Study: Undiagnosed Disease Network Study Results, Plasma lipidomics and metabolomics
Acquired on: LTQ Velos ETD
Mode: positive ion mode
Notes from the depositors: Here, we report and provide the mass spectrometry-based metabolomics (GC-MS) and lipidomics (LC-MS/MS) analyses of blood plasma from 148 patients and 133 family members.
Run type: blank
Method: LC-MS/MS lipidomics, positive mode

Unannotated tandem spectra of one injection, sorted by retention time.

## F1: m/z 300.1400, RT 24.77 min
109.971 [5]
113.132 [8]
122.938 [6]
139.078 [6]
163.134 [7]
164.094 [8]
168.071 [10]
202.106 [4]
207.083 [36]
224.944 [6]
227.027 [5]
240.040 [22]
241.206 [4]
254.189 [5]
255.294 [5]
258.118 [28]
259.171 [13]
264.178 [11]
266.335 [19]
271.217 [6]
282.113 [68]
283.191 [100]

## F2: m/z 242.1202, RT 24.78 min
81.020 [4]
108.944 [4]
110.084 [4]
123.050 [7]
131.015 [5]
164.012 [4]
168.024 [4]
169.123 [16]
170.187 [5]
182.057 [100]
183.052 [22]
184.053 [11]
194.192 [7]
196.182 [10]
199.987 [33]
200.933 [10]
205.119 [5]
206.150 [17]
213.059 [5]
221.200 [6]
224.083 [100]
225.200 [25]

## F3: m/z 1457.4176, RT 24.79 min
327.068 [44]
356.042 [34]
429.064 [44]
430.031 [31]
587.345 [24]
689.379 [25]
1273.043 [52]
1328.024 [25]
1329.157 [25]
1334.449 [27]
1335.195 [98]
1345.199 [40]
1349.082 [30]
1370.298 [37]
1391.469 [27]
1398.434 [48]
1408.298 [59]
1409.368 [92]
1414.221 [28]
1421.812 [34]
1425.906 [25]
1440.664 [100]

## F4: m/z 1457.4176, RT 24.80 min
429.105 [32]
430.062 [40]
879.645 [35]
1112.383 [47]
1121.079 [66]
1204.094 [43]
1240.861 [41]
1257.991 [58]
1270.698 [30]
1366.697 [46]
1369.123 [42]
1371.786 [58]
1384.359 [44]
1396.016 [31]
1397.028 [51]
1397.943 [67]
1403.129 [34]
1408.234 [100]
1422.150 [84]
1428.725 [48]
1438.633 [86]
1439.468 [69]

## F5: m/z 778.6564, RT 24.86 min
731.484 [4]
742.276 [3]
743.555 [100]
760.568 [13]
761.554 [18]

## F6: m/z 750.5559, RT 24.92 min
91.033 [44]
114.923 [43]
229.930 [43]
230.174 [43]
236.750 [44]
241.723 [50]
315.098 [45]
497.204 [100]
501.981 [62]
532.417 [48]
669.482 [62]
690.583 [56]
734.925 [42]

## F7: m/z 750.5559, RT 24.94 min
520.442 [4]
554.347 [4]
614.483 [4]
630.720 [4]
634.477 [5]
663.471 [10]
664.991 [6]
665.738 [7]
672.422 [4]
676.462 [4]
687.633 [7]
689.573 [4]
690.469 [10]
691.465 [9]
692.358 [13]
714.257 [8]
715.599 [33]
731.661 [5]
732.758 [43]
733.594 [19]
741.439 [6]
750.546 [100]

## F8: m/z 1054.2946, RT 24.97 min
147.065 [26]
149.045 [82]
207.032 [20]
221.084 [100]
222.084 [22]
225.043 [57]
239.095 [32]
266.999 [22]
281.051 [89]
282.052 [31]
285.010 [41]
299.062 [64]
300.062 [24]
341.018 [75]
342.018 [31]
355.069 [92]
356.071 [53]
359.029 [49]
360.028 [20]
400.986 [24]
415.037 [39]
416.035 [23]

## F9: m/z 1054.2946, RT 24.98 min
147.066 [21]
149.045 [64]
167.055 [10]
207.032 [16]
209.012 [5]
221.084 [80]
225.043 [47]
239.095 [28]
266.999 [20]
281.051 [83]
285.010 [35]
299.062 [65]
324.988 [4]
326.965 [13]
341.018 [61]
344.977 [15]
355.070 [100]
359.029 [41]
400.984 [22]
415.037 [37]
418.997 [5]
429.089 [14]

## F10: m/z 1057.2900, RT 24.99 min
147.066 [23]
149.045 [92]
207.032 [23]
221.084 [100]
222.085 [33]
223.080 [23]
225.043 [66]
239.095 [33]
281.051 [81]
282.052 [50]
283.048 [24]
285.009 [37]
299.062 [61]
300.062 [31]
341.017 [51]
342.018 [40]
355.070 [81]
356.070 [60]
357.068 [35]
359.027 [34]
360.028 [26]
361.026 [25]

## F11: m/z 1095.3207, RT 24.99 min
556.603 [13]
591.336 [13]
855.893 [17]
881.774 [17]
894.817 [13]
921.025 [14]
923.821 [26]
977.979 [22]
1007.006 [20]
1008.159 [17]
1009.113 [16]
1010.800 [28]
1032.954 [18]
1035.864 [61]
1037.989 [64]
1049.986 [25]
1059.822 [43]
1074.894 [87]
1075.917 [46]
1076.969 [70]
1077.995 [100]
1078.990 [15]

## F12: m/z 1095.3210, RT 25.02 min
312.333 [10]
417.033 [10]
650.341 [19]
661.666 [24]
705.422 [13]
741.688 [13]
796.455 [16]
828.266 [47]
923.693 [14]
986.022 [15]
993.799 [17]
1008.058 [14]
1012.387 [17]
1033.681 [13]
1036.025 [14]
1036.839 [29]
1037.947 [82]
1038.927 [12]
1064.859 [13]
1077.393 [13]
1078.797 [100]
1079.875 [87]

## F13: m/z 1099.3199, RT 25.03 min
673.103 [16]
764.717 [15]
787.430 [14]
820.540 [23]
880.753 [18]
925.886 [24]
951.137 [15]
956.557 [15]
966.700 [17]
967.666 [37]
979.947 [15]
984.897 [20]
999.635 [21]
1008.895 [37]
1036.724 [21]
1037.974 [25]
1039.325 [28]
1040.934 [19]
1063.978 [24]
1076.641 [25]
1080.928 [100]
1081.798 [57]

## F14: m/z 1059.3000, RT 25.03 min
147.065 [26]
149.045 [99]
151.041 [27]
221.084 [100]
222.086 [49]
223.081 [48]
225.043 [79]
281.051 [64]
282.052 [42]
283.048 [59]
285.009 [30]
299.061 [43]
300.062 [32]
301.059 [42]
341.018 [34]
343.015 [41]
355.071 [47]
356.071 [50]
357.068 [58]
358.067 [39]
361.028 [32]
417.036 [29]

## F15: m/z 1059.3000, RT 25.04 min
268.950 [24]
280.926 [49]
281.940 [27]
282.993 [39]
284.025 [16]
284.996 [16]
341.017 [19]
342.927 [20]
354.984 [68]
356.003 [72]
356.963 [100]
358.029 [65]
358.945 [20]
428.952 [29]
430.068 [27]
430.969 [51]
432.014 [35]
432.942 [21]
505.038 [42]
506.086 [36]
506.978 [24]
1040.791 [26]

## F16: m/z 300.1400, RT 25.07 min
128.056 [3]
150.116 [17]
152.132 [16]
168.099 [5]
171.962 [3]
182.126 [13]
211.154 [7]
212.098 [2]
215.029 [3]
227.239 [8]
240.206 [51]
242.088 [8]
253.200 [5]
257.101 [3]
271.202 [3]
271.973 [3]
282.227 [62]
283.274 [100]

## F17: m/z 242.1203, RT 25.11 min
97.963 [5]
100.064 [3]
107.027 [4]
109.149 [3]
123.962 [3]
128.012 [3]
141.975 [10]
169.074 [10]
181.982 [100]
182.909 [13]
184.188 [8]
196.147 [4]
197.080 [5]
197.992 [3]
199.197 [9]
200.135 [15]
206.123 [5]
207.059 [5]
214.145 [4]
223.104 [8]
224.075 [73]
225.119 [24]

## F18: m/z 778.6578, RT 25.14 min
731.492 [6]
743.549 [100]
760.590 [10]
761.579 [20]
762.777 [2]

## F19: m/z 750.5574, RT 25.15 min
97.105 [68]
101.866 [74]
102.127 [81]
123.163 [78]
129.894 [67]
132.036 [64]
181.916 [85]
206.052 [92]
281.695 [70]
297.833 [83]
368.944 [89]
371.159 [95]
393.030 [71]
428.430 [77]
536.699 [78]
551.336 [98]
565.009 [100]
579.344 [72]
666.771 [82]

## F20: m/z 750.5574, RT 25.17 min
346.278 [4]
505.488 [5]
614.581 [4]
630.535 [5]
663.396 [12]
665.399 [13]
669.212 [6]
676.425 [4]
687.402 [9]
688.838 [4]
690.449 [12]
691.528 [10]
692.487 [12]
704.474 [6]
706.606 [8]
713.689 [4]
715.419 [26]
719.835 [5]
731.999 [22]
732.752 [24]
733.654 [12]
750.558 [100]

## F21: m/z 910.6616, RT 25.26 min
847.483 [1]
863.487 [1]
880.553 [1]
881.589 [1]
891.713 [1]
892.720 [1]
910.650 [100]

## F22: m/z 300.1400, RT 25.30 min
84.072 [7]
96.055 [20]
98.137 [7]
110.139 [13]
114.009 [15]
142.045 [15]
151.090 [20]
168.028 [7]
170.148 [9]
179.853 [10]
181.152 [15]
182.166 [7]
226.189 [13]
237.179 [38]
240.147 [53]
245.102 [9]
254.283 [16]
257.293 [34]
257.979 [54]
265.143 [13]
282.290 [36]
283.254 [100]

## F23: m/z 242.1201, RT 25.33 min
81.027 [4]
139.941 [4]
142.171 [3]
153.140 [3]
156.149 [6]
164.193 [4]
168.088 [9]
169.022 [12]
169.907 [4]
181.973 [100]
183.127 [13]
184.184 [4]
184.996 [3]
196.252 [20]
197.222 [5]
198.204 [5]
200.088 [11]
205.257 [4]
206.203 [13]
223.162 [10]
224.176 [49]
225.217 [27]

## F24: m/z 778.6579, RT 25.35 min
105.953 [8]
109.020 [8]
153.815 [8]
195.100 [8]
196.976 [8]
221.048 [64]
225.009 [16]
237.043 [100]
239.058 [62]
243.017 [10]
253.037 [47]
255.053 [25]
271.047 [24]
322.251 [9]
357.147 [8]
371.165 [9]
372.300 [7]
393.756 [8]
394.128 [7]
451.775 [10]
609.341 [8]
658.545 [7]

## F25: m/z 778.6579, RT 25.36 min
731.542 [6]
743.550 [100]
760.566 [9]
761.581 [20]

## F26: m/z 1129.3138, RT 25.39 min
147.065 [23]
149.045 [88]
207.031 [18]
221.084 [100]
225.043 [66]
239.095 [30]
266.999 [27]
281.050 [75]
282.051 [27]
283.049 [20]
285.010 [35]
299.062 [51]
341.018 [73]
342.017 [25]
343.014 [21]
355.069 [86]
356.071 [25]
357.066 [22]
359.029 [57]
360.029 [19]
400.984 [19]
415.037 [26]

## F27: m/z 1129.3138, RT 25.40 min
147.065 [18]
149.045 [63]
207.032 [17]
221.084 [100]
222.085 [18]
225.043 [75]
239.094 [31]
266.998 [20]
281.051 [86]
282.052 [24]
285.009 [38]
299.062 [67]
300.061 [23]
341.018 [67]
342.018 [27]
355.070 [85]
356.071 [36]
359.028 [59]
360.030 [22]
400.984 [20]
415.038 [29]
429.086 [15]

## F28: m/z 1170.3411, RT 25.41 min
352.322 [9]
795.903 [11]
871.711 [7]
904.547 [7]
919.487 [12]
937.298 [10]
953.569 [14]
986.407 [13]
1039.424 [17]
1052.789 [11]
1063.043 [9]
1070.934 [8]
1094.624 [14]
1106.381 [19]
1108.042 [10]
1110.806 [10]
1111.892 [11]
1117.634 [12]
1120.477 [17]
1128.956 [9]
1152.812 [100]
1153.866 [17]

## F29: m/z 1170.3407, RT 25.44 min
348.121 [14]
566.201 [9]
599.724 [9]
681.726 [19]
865.888 [16]
912.009 [16]
979.924 [10]
1020.278 [14]
1032.584 [14]
1037.752 [32]
1056.336 [29]
1067.995 [17]
1110.135 [19]
1112.113 [12]
1112.814 [10]
1114.311 [16]
1121.899 [15]
1135.040 [19]
1135.767 [19]
1152.272 [100]
1153.182 [25]
1153.945 [14]

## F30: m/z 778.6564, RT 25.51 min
105.144 [8]
106.065 [9]
127.134 [8]
134.902 [7]
144.982 [8]
168.979 [7]
209.012 [28]
221.048 [74]
225.007 [15]
227.022 [12]
237.043 [100]
239.059 [66]
243.017 [16]
253.038 [59]
255.054 [22]
271.047 [19]
275.077 [8]
360.995 [8]
380.875 [8]
491.342 [10]
675.259 [8]
726.689 [7]
